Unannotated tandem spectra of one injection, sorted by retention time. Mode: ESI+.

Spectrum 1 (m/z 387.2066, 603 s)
strong (>30%): 385.2549 385.3016
medium (5-30%): 341.1869 371.2130 295.1754 341.1120 219.1260 283.1500 224.0520 385.4160 284.1557

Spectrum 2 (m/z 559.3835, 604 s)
strong (>30%): 559.3867
medium (5-30%): 87.0454 551.1199 517.3223 515.3266 556.3119 329.1367 228.2324 532.3846 556.4688 235.1458 124.0383 311.3014 556.5257

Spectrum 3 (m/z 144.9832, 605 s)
strong (>30%): 121.9675
medium (5-30%): 144.9826 131.9597
weak (<5%): 133.9561

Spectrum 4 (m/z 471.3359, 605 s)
strong (>30%): 471.3293
medium (5-30%): 468.4854 283.2653 240.2694 428.9925 142.1619 288.1988 177.1107 230.2430 389.2567 469.2312 426.3426
weak (<5%): 469.3658

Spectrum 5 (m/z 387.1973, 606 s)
strong (>30%): 387.2004
medium (5-30%): 341.1928 385.2458 385.2845 371.2238 284.1439 191.1104 385.1442 216.9341 207.0895 342.1917

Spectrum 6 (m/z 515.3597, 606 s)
strong (>30%): 515.3542
medium (5-30%): 333.7045 197.0722 513.3368 276.1161 512.4168
weak (<5%): 513.3677 512.1541 181.0377 512.4811 457.3308 467.3670 513.5325 437.9865

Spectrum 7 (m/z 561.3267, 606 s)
strong (>30%): 559.3821 561.3221
medium (5-30%): 559.5252 515.3063 558.5049 479.3285 113.0592 457.2761 559.1707 322.9562 311.1407 528.5294 559.4631 411.2713

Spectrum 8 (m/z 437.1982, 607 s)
strong (>30%): 98.9835
medium (5-30%): 437.1956 267.1833 116.9928
weak (<5%): 319.1478 100.9840 435.2236 240.2380

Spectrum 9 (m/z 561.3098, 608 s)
strong (>30%): 559.3810
medium (5-30%): 559.5064 515.3159 559.3020 504.5270
weak (<5%): 541.5441 205.1334 307.2866 125.0894 515.2670 527.5064 239.2320 559.0213 133.1029

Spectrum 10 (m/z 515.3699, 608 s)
strong (>30%): 512.5101 500.8534 501.1509 467.4904 138.0977 256.2632 402.9310 395.3513 406.1392 431.3534 411.2705

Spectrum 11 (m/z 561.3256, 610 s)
strong (>30%): 559.3810 561.3309
medium (5-30%): 559.5090 521.0361 515.3159 282.3123 503.2732
weak (<5%): 293.2307 542.5047 124.0870 479.3324 512.1164 266.2469 292.1445

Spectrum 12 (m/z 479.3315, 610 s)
strong (>30%): 124.9345 120.0784 122.0979 217.2041 98.9813 267.1700
medium (5-30%): 311.1324 432.3492 175.1509 225.1086

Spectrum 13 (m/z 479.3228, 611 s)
strong (>30%): 479.3254
medium (5-30%): 311.1412 459.2963 124.9378 458.2672 98.9812 476.4970 435.3526 184.1796 177.1026 476.4453 351.2059 477.2744 147.1032

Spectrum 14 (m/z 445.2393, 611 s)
strong (>30%): 445.2392
medium (5-30%): 443.2918 399.2290 442.4333 225.0472 299.1555 102.1269 164.1446
weak (<5%): 342.1933

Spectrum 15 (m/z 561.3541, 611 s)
strong (>30%): 559.3808
medium (5-30%): 559.5159 559.8204 515.3143 516.3277 183.0712 107.0463 265.1148 101.0967 126.0785 540.5035 327.3292 411.2629 546.5432

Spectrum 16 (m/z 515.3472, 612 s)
strong (>30%): 515.3532
medium (5-30%): 513.2840 86.0559 473.2631 283.2634 458.9864 475.3102
weak (<5%): 472.9977 513.4473

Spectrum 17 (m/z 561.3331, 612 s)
strong (>30%): 561.3289 559.3856
medium (5-30%): 559.5186 515.3062 459.8943 287.2225 281.2954 117.0904 479.3226
weak (<5%): 304.2764 516.9987 199.1329 517.3221 456.2621

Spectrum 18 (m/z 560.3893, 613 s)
strong (>30%): 560.3826 515.3212
medium (5-30%): 557.3955 551.3712 557.3389 457.2878 479.9223 496.8171 87.0415 226.0691 242.1144 283.2762 425.1658 124.0831

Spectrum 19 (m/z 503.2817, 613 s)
strong (>30%): 503.2813
medium (5-30%): 399.2318 501.5219 501.3770 457.2816 169.0477 233.1190 233.1774 204.0577 355.1287 437.1947 500.4772 501.3147 459.3492

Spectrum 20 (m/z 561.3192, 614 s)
strong (>30%): 559.3829 561.3228
medium (5-30%): 559.5134 515.3208
weak (<5%): 81.0316 124.0869 399.2294 558.0737 517.3173 558.4452 558.5094 282.2738 559.2764 516.3276

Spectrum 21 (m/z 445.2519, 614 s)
strong (>30%): 443.3282 399.2410 443.2887
medium (5-30%): 427.2269 244.2818 299.1378 443.2248 133.0934 172.1226

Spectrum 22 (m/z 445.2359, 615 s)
strong (>30%): 445.2395
medium (5-30%): 399.2537 443.2959 184.8834
weak (<5%): 443.3544 400.2448 440.1140

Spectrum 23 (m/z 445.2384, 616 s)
strong (>30%): 445.2436
medium (5-30%): 443.3406 131.0833 243.0639 130.9965 374.1246 226.9730 183.0618 443.2873 429.5278 399.2357 399.1906
weak (<5%): 321.9601 443.4419

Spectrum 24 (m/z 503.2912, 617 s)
strong (>30%): 503.2841
medium (5-30%): 458.2787 501.4758 370.2501 501.3726 437.2461 89.0589 445.1812 500.4756
weak (<5%): 287.2812 457.2473 495.8361 501.3389 501.5139

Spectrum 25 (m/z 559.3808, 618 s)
strong (>30%): 559.3807
medium (5-30%): 515.3136 556.3643 140.0414 311.2933 366.2114 555.1852 274.8960 227.1950 137.0934 557.5089 436.6760 518.9850 557.3588

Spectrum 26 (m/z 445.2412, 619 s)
strong (>30%): 445.2382
medium (5-30%): 443.3393 399.2394 258.7331 180.0602 133.0833 264.2650
weak (<5%): 126.0497 425.9899 400.2467

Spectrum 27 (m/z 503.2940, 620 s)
strong (>30%): 457.2805 501.3393 216.9245 165.0941 269.0741 482.3546 399.2348 259.1302 356.9658 457.1511
medium (5-30%): 401.2106 500.4728 87.0394 458.2766

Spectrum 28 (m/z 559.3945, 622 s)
strong (>30%): 556.3654 557.3720 515.3171 556.5297 281.2583 557.2565 374.0944 401.9322 227.2035 308.2917 319.0391 501.3162 556.4502 187.0746

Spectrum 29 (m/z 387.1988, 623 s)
strong (>30%): 387.1964
medium (5-30%): 385.2916 341.1909 385.2392
weak (<5%): 90.9734 222.1510

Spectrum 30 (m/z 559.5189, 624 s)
strong (>30%): 559.5214
medium (5-30%): 515.3294 311.2973 457.2743 414.2165
weak (<5%): 556.3500 304.2527 502.8475 557.5663 525.3599 87.0455 378.8719 458.2866 504.9670

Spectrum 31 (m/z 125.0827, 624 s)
strong (>30%): 83.0537

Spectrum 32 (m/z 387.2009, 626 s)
strong (>30%): 387.1976
medium (5-30%): 385.2494 341.1970 385.2937 318.9950
weak (<5%): 245.0012 342.1707

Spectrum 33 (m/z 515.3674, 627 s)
strong (>30%): 469.2768 472.2567 512.5319 369.2358 420.3746 513.3453 459.3461 331.1398 431.2172 431.3499 513.5042 489.3578 513.4330 457.2739

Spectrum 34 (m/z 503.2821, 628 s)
strong (>30%): 503.2866
medium (5-30%): 457.2759 501.5130 90.9761 168.0944 399.2449 501.3476 500.2343 412.2773 495.8701
weak (<5%): 500.4851 497.1555 336.7238 400.2328

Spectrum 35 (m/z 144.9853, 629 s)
strong (>30%): 121.9662
medium (5-30%): 144.9814 131.9615
weak (<5%): 86.0604

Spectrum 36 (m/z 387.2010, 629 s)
strong (>30%): 387.1956
medium (5-30%): 385.2942 341.1996 385.2625 224.7732 250.9763 295.1907 139.1153 133.0874 318.9949

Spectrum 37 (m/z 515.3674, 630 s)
strong (>30%): 457.3492 513.5065 180.1078 513.2478 512.2772 513.1829 201.0103 381.2948 146.8632 513.4128 507.8165

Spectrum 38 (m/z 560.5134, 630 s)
strong (>30%): 560.5209
weak (<5%): 507.1734 515.3049 474.1967 513.3724 559.0034 496.4033 558.3059 516.3151 310.3012 271.1541 557.4139 440.9205 454.9761

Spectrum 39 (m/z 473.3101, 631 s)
strong (>30%): 471.3302
medium (5-30%): 98.9833 471.1667 471.1242 185.8107 85.1000 471.4833 116.9946 365.2497

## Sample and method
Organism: Homo sapiens
MS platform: maXis
Study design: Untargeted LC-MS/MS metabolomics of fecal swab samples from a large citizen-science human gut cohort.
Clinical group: healthy
Material: feces
Extract: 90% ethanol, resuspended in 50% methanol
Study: AmericanGut3K dataset
Tags: Fecal
